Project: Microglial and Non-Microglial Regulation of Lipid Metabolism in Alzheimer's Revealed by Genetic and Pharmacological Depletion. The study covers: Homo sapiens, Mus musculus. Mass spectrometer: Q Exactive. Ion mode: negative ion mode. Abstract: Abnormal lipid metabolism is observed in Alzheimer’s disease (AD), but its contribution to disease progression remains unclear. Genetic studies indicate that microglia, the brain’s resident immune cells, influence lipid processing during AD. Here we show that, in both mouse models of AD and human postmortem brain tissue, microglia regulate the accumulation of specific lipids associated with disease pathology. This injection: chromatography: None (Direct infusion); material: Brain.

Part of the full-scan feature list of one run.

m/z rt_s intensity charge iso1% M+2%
611.093 2 1.1e6 1 29 30
604.467 2 2.8e5 - - -
819.628 2 2.4e5 - - -
843.546 2 2.3e5 1 31 -
695.474 2 1.9e5 - - -
685.606 2 1.8e5 - - -
744.661 2 1.7e5 1 70 -
743.648 2 1.7e5 - - -
758.641 2 1.7e5 - - -
747.643 2 1.5e5 - - -
702.577 2 1.5e5 - - -
808.583 2 1.4e5 - - -
733.627 2 1.4e5 - - -
893.580 2 1.3e5 - - -
946.578 2 1.2e5 - - -
876.665 2 1.1e5 - - -
788.687 2 8.3e4 - - -
842.587 2 7.9e4 3 179 -
895.578 2 7.6e4 - - -
887.844 3 3.5e5 - - -
702.614 3 3.2e5 - - -
816.572 3 3.2e5 - - -
686.618 3 2.6e5 - - -
858.618 3 1.5e5 - - -
764.556 3 1.4e5 - - -
763.522 3 1.3e5 - - -
793.530 3 1.3e5 - - -
700.634 3 1.2e5 - - -
832.513 3 1.2e5 - - -
813.517 3 1.0e5 - - -
686.600 3 9.9e4 - - -
728.665 3 9.9e4 - - -
770.712 3 9.4e4 - - -
800.687 3 9.3e4 - - -
769.392 3 9.2e4 - - -
942.922 3 9.0e4 - - -
679.435 3 2.4e6 1 24 -
779.514 3 1.6e6 - - -
588.473 3 1.1e6 - - -
806.542 3 6.3e5 1 49 -
786.522 3 6.1e5 1 50 -
728.629 3 5.9e5 1 57 27
700.598 3 5.3e5 - - -
716.520 3 4.2e5 1 45 -
846.554 3 4.2e5 - - -
756.660 3 4.0e5 1 56 -
824.495 3 3.9e5 - - -
716.593 3 3.9e5 1 53 30
798.555 3 3.6e5 - - -
730.645 3 3.4e5 1 64 -
758.676 3 3.4e5 1 47 -
766.392 3 3.3e5 - - -
745.628 3 3.1e5 - - -
808.500 3 3.0e5 1 73 -
772.655 3 3.0e5 - - -
884.533 3 2.9e5 - - -
701.528 3 2.8e5 - - -
863.609 3 2.6e5 - - -
828.483 3 2.6e5 - - -
777.561 3 2.5e5 - - -
686.582 3 2.5e5 - - -
767.516 3 2.4e5 - - -
837.637 3 2.3e5 - - -
774.671 3 2.3e5 - - -
814.549 3 2.2e5 - - -
833.607 3 2.1e5 - - -
740.666 3 2.1e5 1 55 -
821.542 3 2.1e5 - - -
743.539 3 2.1e5 - - -
855.501 3 2.0e5 - - -
674.583 3 1.8e5 - - -
786.708 3 1.7e5 1 59 -
851.634 3 1.7e5 - - -
670.588 3 1.7e5 - - -
712.437 3 1.7e5 - - -
737.486 3 1.7e5 - - -
863.562 3 1.6e5 - - -
772.692 3 1.5e5 - - -
698.619 3 1.5e5 - - -
909.545 3 1.5e5 - - -
715.652 3 1.5e5 - - -
865.498 3 1.4e5 - - -
690.577 3 1.3e5 - - -
738.553 3 1.3e5 - - -
737.393 3 1.2e5 - - -
683.467 3 1.2e5 - - -
821.626 3 1.2e5 - - -
878.493 3 1.1e5 - - -
642.944 3 1.1e5 - - -
619.285 3 1.1e5 - - -
954.922 3 1.0e5 - - -
802.701 3 9.7e4 - - -
826.577 3 9.6e4 - - -
794.598 3 9.3e4 - - -
662.548 3 7.8e4 - - -
790.593 3 7.7e4 - - -
718.609 4 3.4e5 1 52 31
714.613 4 3.2e5 - - -
616.504 4 2.5e5 - - -
672.567 4 2.5e5 1 54 -
